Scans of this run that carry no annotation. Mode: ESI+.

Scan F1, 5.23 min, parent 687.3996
VS, 50-100%: 309.166; 315.109; 353.232; 395.281; 541.334 | S, 20-50%: 211.132; 317.110; 333.114; 357.181; 503.239

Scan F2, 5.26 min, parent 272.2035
VS, 50-100%: 159.069; 172.077; 175.059; 184.075; 270.185 | S, 20-50%: 130.068; 160.071; 173.082; 185.081; 186.084

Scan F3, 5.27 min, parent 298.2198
VS, 50-100%: 172.076; 298.218 | S, 20-50%: 159.067; 184.077 | M, 5-20%: 160.076; 173.080; 185.082; 186.088; 210.091; 211.099

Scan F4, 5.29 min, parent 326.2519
VS, 50-100%: 324.233; 326.248 | S, 20-50%: 159.069; 172.076; 198.092 | M, 5-20%: 160.074; 173.082; 184.077; 185.083; 186.091

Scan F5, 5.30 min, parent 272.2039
VS, 50-100%: 272.200 | S, 20-50%: 159.066; 184.077; 185.085; 270.187 | M, 5-20%: 172.077; 173.082; 175.066; 176.069; 201.080

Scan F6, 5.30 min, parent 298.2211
VS, 50-100%: 298.219 | S, 20-50%: 172.078; 184.073 | M, 5-20%: 159.063; 160.068; 174.096; 175.062; 177.043; 188.071; 198.088

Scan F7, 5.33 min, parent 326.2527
VS, 50-100%: 326.249 | S, 20-50%: 172.076; 324.232 | M, 5-20%: 159.068; 160.075; 173.083; 184.075; 198.092 | W, 0-5%: 183.065; 186.092

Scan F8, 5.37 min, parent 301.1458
VS, 50-100%: 159.068; 172.075; 298.210 | S, 20-50%: 160.076; 176.106; 186.056; 299.219 | M, 5-20%: 147.062; 173.084; 203.083

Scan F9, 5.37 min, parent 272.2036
VS, 50-100%: 159.067; 184.074; 272.203 | S, 20-50%: 160.072; 172.075; 270.187 | M, 5-20%: 146.059; 147.065; 173.088; 175.060

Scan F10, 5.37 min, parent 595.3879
VS, 50-100%: 595.381 | M, 5-20%: 509.266 | W, 0-5%: 127.040; 171.056; 193.001; 219.063; 271.139; 331.171; 485.285; 513.615

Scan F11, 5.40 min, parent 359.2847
VS, 50-100%: 135.116; 153.128 | S, 20-50%: 93.068; 97.064; 107.087; 171.137 | M, 5-20%: 70.070; 79.048; 111.112; 154.128

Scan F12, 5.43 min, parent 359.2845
VS, 50-100%: 153.127 | S, 20-50%: 95.083; 107.082; 135.116; 154.135 | M, 5-20%: 69.066; 83.087; 93.069; 97.063; 111.108

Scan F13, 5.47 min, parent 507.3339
VS, 50-100%: 153.127; 507.330 | M, 5-20%: 79.053; 99.070; 109.101; 135.119; 136.119; 171.065; 171.138; 221.039

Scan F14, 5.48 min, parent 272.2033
VS, 50-100%: 270.187; 272.200 | S, 20-50%: 159.067; 172.076; 175.061; 185.083 | M, 5-20%: 105.032; 160.076; 173.080; 184.071

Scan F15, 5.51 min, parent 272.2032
VS, 50-100%: 272.202 | S, 20-50%: 159.068; 172.079; 175.065; 184.077; 186.090; 270.183 | M, 5-20%: 173.077; 200.078; 210.100

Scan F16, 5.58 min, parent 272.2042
VS, 50-100%: 272.202 | S, 20-50%: 172.074; 184.072; 270.183 | M, 5-20%: 159.069; 173.083; 175.067; 185.083; 186.089; 187.090

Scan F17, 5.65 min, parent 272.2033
VS, 50-100%: 272.201 | S, 20-50%: 159.068; 172.075; 184.074; 270.188 | M, 5-20%: 160.072; 173.080; 175.063; 185.078; 188.065

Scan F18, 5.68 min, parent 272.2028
VS, 50-100%: 272.201 | S, 20-50%: 159.068; 175.065; 184.073; 185.081; 270.188 | M, 5-20%: 147.069; 162.082; 172.076; 186.060

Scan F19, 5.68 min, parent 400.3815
VS, 50-100%: 311.290 | M, 5-20%: 93.067; 127.090; 177.035; 312.304; 320.003; 356.086; 398.320

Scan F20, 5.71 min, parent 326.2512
VS, 50-100%: 326.247 | S, 20-50%: 184.077 | M, 5-20%: 159.068; 172.075; 185.083 | W, 0-5%: 160.079; 168.083; 173.084; 186.090; 212.103

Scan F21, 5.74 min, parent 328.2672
VS, 50-100%: 326.245 | S, 20-50%: 159.068; 172.078; 184.075 | M, 5-20%: 148.068; 185.084; 212.100; 214.116; 256.174; 289.123

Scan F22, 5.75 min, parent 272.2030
VS, 50-100%: 159.067; 270.191; 272.202 | S, 20-50%: 184.074; 185.083 | M, 5-20%: 168.079; 172.070; 173.091; 175.060; 188.068

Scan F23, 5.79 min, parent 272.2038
VS, 50-100%: 272.203 | S, 20-50%: 159.069; 184.076; 270.188 | M, 5-20%: 160.076; 172.079; 175.063; 185.086; 186.086; 198.099

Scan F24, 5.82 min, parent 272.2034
VS, 50-100%: 159.066; 272.201 | S, 20-50%: 172.078; 175.066; 184.077; 270.188 | M, 5-20%: 147.064; 173.083; 199.096; 211.062

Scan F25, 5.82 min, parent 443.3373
VS, 50-100%: 443.332 | M, 5-20%: 120.090; 207.071; 283.295; 305.208; 309.095; 311.292; 424.221; 441.259; 441.379

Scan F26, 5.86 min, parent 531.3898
VS, 50-100%: 127.083; 171.131; 243.094; 251.180; 285.266; 311.171; 311.250; 313.311; 368.349; 409.361

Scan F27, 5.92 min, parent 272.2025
VS, 50-100%: 272.199 | S, 20-50%: 159.066; 270.182 | M, 5-20%: 160.071; 172.076; 173.078; 175.067; 184.077; 185.086; 186.058

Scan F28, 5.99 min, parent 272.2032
VS, 50-100%: 272.201 | S, 20-50%: 159.066; 184.075; 270.185 | M, 5-20%: 146.063; 160.069; 172.074; 173.080; 185.083; 186.081

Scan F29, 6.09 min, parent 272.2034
VS, 50-100%: 159.068; 172.077; 184.077; 185.081; 270.182 | S, 20-50%: 158.058; 173.075; 175.060 | M, 5-20%: 186.087; 210.017

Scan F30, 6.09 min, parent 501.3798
VS, 50-100%: 501.375 | M, 5-20%: 157.098; 194.154; 203.137; 312.230; 313.188; 329.179; 463.243; 481.201; 499.428

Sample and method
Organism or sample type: Pseudomonas aeruginosa
Acquired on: microTOF LC
Preparation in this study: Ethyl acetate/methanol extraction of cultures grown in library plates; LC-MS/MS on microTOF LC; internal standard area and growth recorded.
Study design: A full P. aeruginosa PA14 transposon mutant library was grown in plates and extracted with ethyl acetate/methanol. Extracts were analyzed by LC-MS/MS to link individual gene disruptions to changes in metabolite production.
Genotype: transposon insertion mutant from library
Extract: ethyl acetate/methanol
Strain: PA14
Data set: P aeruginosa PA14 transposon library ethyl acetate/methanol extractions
